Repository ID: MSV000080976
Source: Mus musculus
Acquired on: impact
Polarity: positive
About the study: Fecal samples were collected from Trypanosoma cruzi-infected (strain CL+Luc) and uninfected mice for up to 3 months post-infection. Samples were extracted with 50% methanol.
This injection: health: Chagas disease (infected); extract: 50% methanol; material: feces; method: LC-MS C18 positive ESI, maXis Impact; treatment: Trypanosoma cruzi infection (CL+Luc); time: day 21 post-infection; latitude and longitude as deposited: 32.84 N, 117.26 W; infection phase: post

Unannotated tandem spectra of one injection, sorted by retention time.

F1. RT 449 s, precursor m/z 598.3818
103.0443	1
103.0826	1
109.1066	1
115.0825	1
117.0953	3
131.0769	3
135.1246	1
153.1337	1
175.1372	3
186.1276	1
233.1771	2
253.2586	1
255.1632	1
279.2365	1
281.2492	2
283.2665	1
299.2613	5
300.2660	1
313.2013	1
361.1863	1
419.2240	1
462.2642	1
477.2565	1
535.3192	1
562.3705	8
562.8724	4
563.3713	1
569.3797	2
569.8783	2
570.3766	1
593.3547	1
595.3680	1
598.3818	100

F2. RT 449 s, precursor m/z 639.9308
103.0451	16
103.0828	11
108.0935	14
115.0812	16
117.0973	65
131.0758	47
157.1265	13
165.0948	29
175.1380	50
207.1266	13
233.1796	28
255.1573	12
313.2066	15
321.2430	42
333.1500	11
339.2288	15
343.2258	39
346.2758	100
355.2200	60
356.2226	20
357.2329	47
373.2294	53
375.2390	22
389.2633	17
391.1962	17
606.3961	36
606.9033	21
613.4045	37
613.9089	21
636.4127	37
636.9179	17
637.4273	10
637.4718	19
638.3536	14

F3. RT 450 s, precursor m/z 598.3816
87.0519	1
99.0884	1
103.0461	2
108.0939	1
115.0794	1
117.0955	3
131.0759	3
157.1106	1
175.1377	2
208.0632	1
233.1786	1
253.2566	1
279.2368	1
299.2618	2
313.2041	1
361.1845	1
371.2403	1
389.2615	1
419.2289	1
477.2661	1
535.3147	1
562.3708	4
562.8746	2
563.3689	2
563.8663	1
569.3799	2
569.8843	1
570.3880	1
577.3548	1
593.3526	1
598.3817	100

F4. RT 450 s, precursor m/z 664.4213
87.0529	1
99.0882	1
103.0445	2
117.0982	3
131.0762	3
151.0720	1
157.1104	2
175.1377	3
233.1773	2
255.1600	1
313.2015	1
319.1402	2
343.2228	3
346.2740	5
377.1821	1
389.2514	1
435.2179	2
487.3261	1
493.2679	1
505.3355	1
545.3590	1
551.3063	1
609.3487	1
610.3484	1
628.4028	2
628.8999	3
629.3947	1
635.4159	3
635.9246	1
661.3860	1
661.4636	2
662.4615	1
664.4215	100

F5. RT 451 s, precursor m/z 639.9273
81.0386	18
103.0447	23
117.0974	99
131.0746	52
157.1308	20
158.0804	26
165.0966	44
175.1379	100
233.1803	25
255.1557	21
275.1138	21
313.2040	22
321.2432	71
333.1538	33
343.2283	41
346.2728	50
355.2175	53
356.2183	18
357.2335	28
373.2227	26
391.1957	25
449.2334	33
565.3267	18
606.3979	49
606.8983	45
607.3966	19
613.4003	71
613.9053	31
623.3536	29
636.4179	71
636.9274	34
637.4116	19
637.4403	25

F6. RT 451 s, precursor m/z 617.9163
87.0511	21
99.0880	34
103.0460	29
108.0926	24
117.0980	100
131.0755	42
157.1098	22
157.1291	18
175.1374	58
233.1810	45
313.1996	21
321.2433	55
331.2160	21
347.1680	32
389.2511	16
405.2085	36
429.2864	20
447.2966	17
463.2507	39
521.2894	20
558.0463	14
579.3264	16
584.3802	57
584.8910	36
585.3896	22
591.3903	76
591.8906	48
592.3922	25
614.3997	45
614.9100	16
615.3962	23
616.3498	40

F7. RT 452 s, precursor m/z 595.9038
99.0875	18
103.0452	44
103.0834	18
117.0969	100
131.0755	30
157.1078	24
157.1286	26
175.1384	88
233.1785	36
303.1436	34
313.1926	17
331.2175	19
361.1845	34
389.2521	22
419.2242	43
420.2310	17
477.2673	33
525.3494	24
535.3104	29
536.3132	26
562.3666	53
562.8765	32
569.3777	73
569.8779	42
570.3976	19
592.3901	16
592.8903	29
593.3488	43
594.3561	44

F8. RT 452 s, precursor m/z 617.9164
99.0863	19
103.0445	27
115.0823	23
117.0962	100
131.0751	46
157.1095	29
175.1371	66
233.1804	31
289.1301	20
291.2177	19
313.2032	26
321.2459	67
322.2508	18
322.2757	22
347.1727	16
405.2119	44
463.2520	35
521.2919	31
557.3546	16
579.3344	27
584.3850	31
584.8786	41
585.3883	20
591.3972	80
591.8901	65
592.4008	21
614.4056	49
614.9099	43
615.4017	21
616.3444	38

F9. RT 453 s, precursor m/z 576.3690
87.0521	1
103.0444	1
105.0755	1
115.0806	1
117.0971	5
131.0750	1
157.1288	1
175.1376	2
317.1575	1
331.2125	1
375.2038	1
433.2422	1
447.3017	1
491.2921	1
540.3578	2
540.8627	2
541.3640	1
547.3685	3
547.8674	1
548.3695	1
573.3530	2
574.3638	1
576.3681	100

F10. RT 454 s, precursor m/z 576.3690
87.0518	1
99.0860	1
103.0448	3
103.0812	1
117.0977	2
131.0745	1
133.1080	1
157.1297	1
175.1387	1
184.0747	1
233.1782	2
313.2044	1
327.1775	1
375.1956	1
389.2567	1
433.2460	3
434.2447	1
491.2818	1
540.3537	2
540.8517	1
547.3677	2
547.8713	2
548.3647	1
549.3248	1
573.3372	1
573.3681	1
574.3569	1
576.3687	100

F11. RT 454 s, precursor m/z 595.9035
87.0508	25
99.0878	14
103.0466	59
117.0979	84
133.1061	17
147.0733	23
175.1391	100
193.0700	14
233.1783	40
313.2036	28
331.2137	16
361.1924	37
389.2489	19
419.2260	52
429.2842	24
477.2696	36
525.3380	33
535.3136	49
562.3633	48
562.8775	24
569.3777	93
569.8795	37
570.3840	22
592.3919	32
593.3450	56
594.2955	18
594.3522	34

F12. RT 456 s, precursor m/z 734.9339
99.0878	2
117.0975	6
131.0757	4
175.1376	4
210.0462	6
233.1775	4
322.0956	3
380.1361	4
438.1787	9
447.2999	2
496.2244	5
497.2227	2
545.3733	3
554.2577	6
574.3783	3
574.8946	3
603.4111	4
603.9098	4
612.3070	2
632.4371	2
648.4260	3
701.4652	4
701.9595	2
719.4885	2
723.9433	40
724.4471	30
724.9438	17
725.4503	4
725.9471	2
730.9434	2
731.4747	3
731.9229	22
732.4241	19
732.9252	12
733.4256	5
734.9307	100

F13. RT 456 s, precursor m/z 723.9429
115.0806	9
117.0964	32
131.0746	13
157.1093	10
175.1351	24
186.1296	11
210.0468	16
224.0606	17
233.1816	13
313.2031	15
322.0969	9
331.2131	12
380.1389	21
389.2503	12
429.2849	11
438.1783	42
447.2894	12
487.3247	9
496.2221	30
545.3698	14
554.2619	21
563.3755	9
574.3926	18
574.8849	12
603.4105	17
632.4385	9
641.4385	29
686.4288	14
686.9353	10
716.9311	19
717.4321	16
720.4421	9
720.9169	9
721.4153	13
722.4417	68
723.9409	100

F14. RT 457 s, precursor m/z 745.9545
117.0975	26
157.1093	7
175.1380	21
186.1335	7
210.0482	20
228.0594	9
233.1796	15
308.0809	20
313.2029	10
366.1210	31
389.2521	7
410.1501	8
424.1636	49
447.2996	9
482.2016	35
483.2082	11
540.2431	20
541.2419	6
545.3652	9
574.3896	9
574.8973	6
598.2855	14
603.4104	12
603.9129	7
632.4317	9
633.4316	6
656.3268	11
663.4504	9
714.3738	8
738.9504	12
739.4475	15
742.4322	12
742.9323	21
743.4294	17
743.9409	8
745.9566	100

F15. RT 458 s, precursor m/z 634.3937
103.0817	5
117.0955	3
131.0765	21
132.0783	2
175.1382	2
189.1155	2
193.1197	2
247.1577	2
327.1788	2
346.2736	2
361.1958	2
391.1942	2
545.3802	1
598.3812	24
598.8839	22
599.3873	11
599.8912	4
605.3807	2
623.3706	2
631.3769	6
631.4546	6
631.8856	3
632.3721	5
632.4553	3
634.3906	100

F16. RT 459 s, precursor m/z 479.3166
95.0904	4
145.1079	3
165.0959	10
184.0766	4
228.0264	3
327.1956	8
395.2591	8
477.3245	3
479.3156	100

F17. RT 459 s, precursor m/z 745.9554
99.0870	9
115.0802	11
117.0965	40
157.1092	19
175.1378	54
186.1309	21
210.0468	36
233.1771	13
250.0414	12
308.0791	17
366.1247	31
367.1271	11
389.2523	17
424.1653	50
425.1659	15
429.2911	8
447.2983	8
482.2026	46
483.2106	11
505.3337	8
540.2415	35
541.2539	9
574.3926	12
598.2864	11
599.2943	10
603.4093	21
603.9099	11
604.4171	8
632.9437	8
738.9512	28
739.4433	19
739.9467	11
742.4362	26
742.9320	24
743.4339	25
745.9518	100

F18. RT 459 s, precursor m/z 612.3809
103.0463	3
103.0821	2
117.0983	2
131.0760	17
132.0811	1
133.0928	3
135.1194	2
189.1181	2
230.1238	2
233.1810	1
317.1601	2
375.1990	2
403.2307	1
415.2526	1
576.2896	1
576.3688	25
576.8693	17
577.3738	8
607.3602	2
609.3741	3
609.8718	3
610.4073	2
610.8749	2
612.3800	100

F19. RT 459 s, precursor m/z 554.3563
117.0982	2
131.0753	2
175.1409	2
313.2031	2
331.1721	1
331.2104	2
447.2898	1
505.3343	1
518.3515	3
525.3511	3
525.8523	4
554.3568	100

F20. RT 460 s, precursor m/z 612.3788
87.0508	2
103.0444	4
103.0826	3
131.0757	14
133.0894	2
142.9429	2
189.1206	2
206.0691	2
327.1853	2
337.0914	2
375.1995	2
481.3612	2
576.3692	21
576.8721	17
577.3718	5
577.8685	3
583.8744	2
609.3655	4
609.8766	3
610.3624	1
612.3798	100

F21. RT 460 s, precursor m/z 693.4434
99.0886	1
101.1027	1
103.0450	2
103.0823	2
117.0971	5
131.0762	3
157.1091	1
175.1364	2
186.1318	2
189.1189	1
233.1814	2
255.1646	1
291.2186	1
313.1944	1
319.2304	1
371.2533	1
389.2572	1
438.1760	1
445.3512	1
551.3079	1
609.3442	1
657.4341	3
657.9327	3
664.4410	2
665.4501	1
667.3906	1
690.4420	3
691.4242	1
693.4415	100

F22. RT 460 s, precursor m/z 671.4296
81.0376	2
103.0454	1
115.0790	1
117.0968	5
131.0767	4
157.1279	1
175.1371	4
186.1254	1
392.2136	1
487.3304	1
507.2778	1
565.3323	1
619.9099	1
635.4127	4
635.9249	3
636.4155	2
642.4384	2
642.9315	1
667.9017	1
668.3994	1
668.8811	1
669.3277	1
669.4218	1
671.4278	100

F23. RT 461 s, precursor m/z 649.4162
87.0488	1
103.0820	2
117.0970	3
131.0759	5
149.1386	1
157.1306	1
175.1369	5
230.1227	2
233.1769	2
347.1699	1
521.2913	2
612.4224	2
613.4072	9
613.9074	5
614.4038	2
620.4094	2
637.3629	1
645.8877	1
646.3900	1
647.4111	3
647.4460	4
649.4134	100

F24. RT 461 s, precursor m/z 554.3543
117.0974	3
123.1208	2
131.0748	2
255.1612	2
331.1719	3
389.2179	2
507.3457	2
525.3476	4
525.8552	3
554.3558	100

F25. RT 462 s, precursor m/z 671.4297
99.0862	1
103.0460	1
103.0813	1
115.0822	1
117.0973	4
118.0990	1
131.0770	2
137.1150	1
157.1089	1
158.0801	1
175.1381	4
186.1296	1
233.1761	1
255.1601	1
313.2025	1
371.2393	1
389.2579	1
391.1935	1
447.2842	1
449.2330	1
507.2743	1
545.3710	1
565.3201	1
623.3462	1
635.4122	3
635.9210	3
636.4318	1
642.4247	2
642.9273	1
643.4300	1
668.3900	1
671.4288	100

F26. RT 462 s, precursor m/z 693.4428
87.0521	1
103.0451	2
108.0929	1
117.0975	6
131.0747	2
157.1109	1
175.1378	3
180.0923	1
186.1264	1
209.1118	1
215.1472	1
233.1790	1
291.2221	1
313.2021	2
319.1355	1
377.1877	1
389.2500	1
435.2230	1
447.2902	1
493.2613	1
505.3461	1
551.3062	1
609.3486	1
635.7438	1
657.4270	2
657.9194	1
661.4427	1
664.4361	1
664.9370	2
667.3804	1
668.3888	1
690.4489	2
691.4185	2
691.9194	1
693.4417	100

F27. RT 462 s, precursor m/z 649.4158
99.0879	1
103.0454	1
103.0802	1
117.0967	6
131.0752	4
157.1288	2
175.1382	4
176.1393	1
186.1302	1
189.1132	1
233.1774	1
313.2038	1
348.2911	1
405.2151	1
521.2970	1
592.3882	1
613.4026	4
613.9061	3
614.4100	2
620.4193	1
620.9124	1
637.3931	1
645.8782	1
646.3875	1
646.4297	1
646.4745	1
647.4436	2
649.4152	100

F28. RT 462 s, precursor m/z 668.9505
87.0509	17
108.0934	18
115.0837	15
117.0972	97
118.1007	12
131.0764	47
157.1300	17
175.1379	100
186.1288	23
197.1186	11
233.1757	22
255.1600	14
291.2170	20
313.2086	18
331.2072	13
333.1549	28
348.2892	16
389.2541	16
391.1942	25
447.2958	12
449.2350	21
565.3248	31
635.4212	30
635.9316	22
642.4330	28
642.9387	17
665.4403	48
665.9346	23
667.3495	13
667.4018	22

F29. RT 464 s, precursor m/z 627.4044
103.0455	1
117.0975	5
131.0757	1
157.1109	2
166.0988	1
175.1375	2
233.1797	2
255.1612	1
303.1442	1
313.2018	2
317.1821	1
335.1865	1
361.1854	1
362.2035	1
371.2419	1
419.2250	1
477.2686	1
535.3103	1
567.7037	1
570.0311	1
591.3885	2
591.8946	1
593.3601	1
594.3477	1
598.4045	1
598.9026	1
599.3932	1
624.3693	1
625.4091	1
627.4028	100

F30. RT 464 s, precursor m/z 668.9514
99.0872	4
103.0454	7
117.0967	25
131.0735	7
157.1090	7
157.1295	5
158.0807	9
175.1394	21
186.1329	3
207.1264	4
233.1779	7
246.0327	4
291.2197	4
313.2028	4
331.2171	4
333.1543	5
348.2913	100
349.2945	8
389.2502	4
391.1954	7
447.2979	4
507.2831	8
565.3176	8
566.3303	6
623.3618	4
635.4189	6
635.9169	4
642.4333	10
642.9269	5
665.4457	21
665.9404	12
667.3995	6
